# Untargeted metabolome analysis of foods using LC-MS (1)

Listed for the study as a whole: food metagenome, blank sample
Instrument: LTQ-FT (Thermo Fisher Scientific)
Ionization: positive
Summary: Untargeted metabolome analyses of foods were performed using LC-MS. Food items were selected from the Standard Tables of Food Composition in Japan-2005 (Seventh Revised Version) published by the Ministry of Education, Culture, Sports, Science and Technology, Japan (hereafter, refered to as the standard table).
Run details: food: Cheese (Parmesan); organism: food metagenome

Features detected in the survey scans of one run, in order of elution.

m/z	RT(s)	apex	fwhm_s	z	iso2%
280.993	614	1.6e6	65	-	-
634.361	648	2.0e6	14	2	-
718.398	648	1.3e6	17	2	-
561.311	648	1.3e6	21	2	-
642.348	648	1.1e6	14	-	-
726.386	648	1.0e6	14	2	-
477.271	651	2.3e6	18	1	-
645.353	651	2.2e6	14	-	-
550.323	651	1.4e6	18	2	-
469.283	651	1.2e6	18	2	-
623.377	653	2.4e6	14	1	-
667.337	653	1.6e6	19	1	-
607.399	653	1.4e6	14	1	23
147.113	653	1.4e6	31	1	-
461.293	653	1.0e6	18	1	-
293.218	655	2.7e6	19	1	-
689.322	655	1.1e6	13	1	-
651.366	655	1.1e6	16	1	-
673.347	655	1.0e6	13	-	-
527.252	660	2.4e6	20	1	-
505.269	660	1.4e6	16	-	-
695.338	660	1.1e6	13	-	-
595.240	664	1.0e6	17	-	-
552.076	709	9.6e5	18	1	-
231.134	739	2.9e6	18	1	-
228.098	745	1.3e6	15	1	-
247.140	780	3.1e6	10	1	-
254.161	803	2.7e6	9	1	-
497.197	803	2.4e6	9	1	-
519.180	803	2.0e6	11	-	-
417.245	803	1.1e6	9	-	-
351.175	853	1.5e6	23	1	-
150.058	1124	9.8e5	10	-	-
263.196	1130	1.8e6	20	1	-
261.144	1130	1.1e6	9	-	-
678.269	1133	1.4e6	12	-	-
519.178	1136	1.7e6	15	1	-
497.196	1136	1.1e6	15	1	-
628.290	1139	1.1e6	18	1	4
351.175	1194	2.2e6	17	1	2
254.161	1292	1.4e6	38	1	1
417.244	1366	9.8e5	27	1	3
539.207	1457	1.2e6	19	1	5
166.086	1476	1.5e6	65	1	-
166.086	1555	5.1e6	50	1	-
392.180	1555	2.1e6	36	1	-
331.164	1555	1.2e6	39	1	-
321.191	1867	3.1e6	15	2	-
641.374	1867	1.3e6	15	1	8
489.255	1906	1.1e6	20	1	5
589.365	1941	1.1e6	16	1	-
671.385	1949	3.1e6	20	1	9
336.197	1949	1.4e6	20	2	-
571.307	1970	1.3e6	16	1	6
433.207	1981	1.0e6	21	1	3
261.144	1988	1.3e6	25	1	6
205.097	1991	4.8e6	25	1	-
409.186	1991	2.9e6	22	1	4
756.400	1999	9.6e5	16	1	11
360.212	2063	2.0e6	19	1	2
378.705	2074	1.9e6	19	2	-
263.139	2081	1.0e6	23	1	-
624.155	2130	1.9e6	18	-	-
623.954	2130	1.9e6	18	-	-
624.356	2130	1.2e6	18	-	-
623.754	2130	1.1e6	18	1	-
779.691	2130	9.9e5	18	2	-
698.407	2140	5.7e6	22	1	10
644.164	2140	3.3e6	18	1	-
644.364	2140	3.0e6	18	-	-
644.565	2140	2.1e6	18	-	-
643.963	2140	1.6e6	18	1	-
804.953	2140	1.5e6	18	2	-
805.205	2140	1.4e6	18	-	-
536.972	2140	1.4e6	18	3	-
537.139	2140	1.3e6	18	-	-
644.765	2140	1.1e6	18	-	-
360.213	2140	1.1e6	22	1	-
563.797	2153	1.7e6	17	2	-
263.139	2153	1.6e6	65	1	-
510.328	2177	1.6e6	52	1	6
265.154	2183	1.4e6	23	1	-
254.102	2196	1.3e6	26	1	-
811.400	2205	2.0e6	35	2	-
633.324	2209	1.3e6	17	1	7
856.442	2235	3.8e6	31	1	14
434.222	2235	2.3e6	22	2	-
712.962	2235	1.0e6	36	-	-
469.255	2235	9.8e5	18	-	-
801.957	2240	1.2e6	36	-	-
802.080	2240	1.1e6	32	-	-
190.107	2244	1.1e6	32	1	-
773.314	2258	2.2e6	33	-	-
687.503	2258	2.1e6	38	-	-
773.441	2258	2.1e6	38	-	-
773.189	2258	2.0e6	38	2	-
687.391	2258	1.7e6	38	3	-
883.647	2258	1.5e6	38	-	-
883.783	2258	1.5e6	42	-	-
883.511	2258	1.2e6	38	-	-
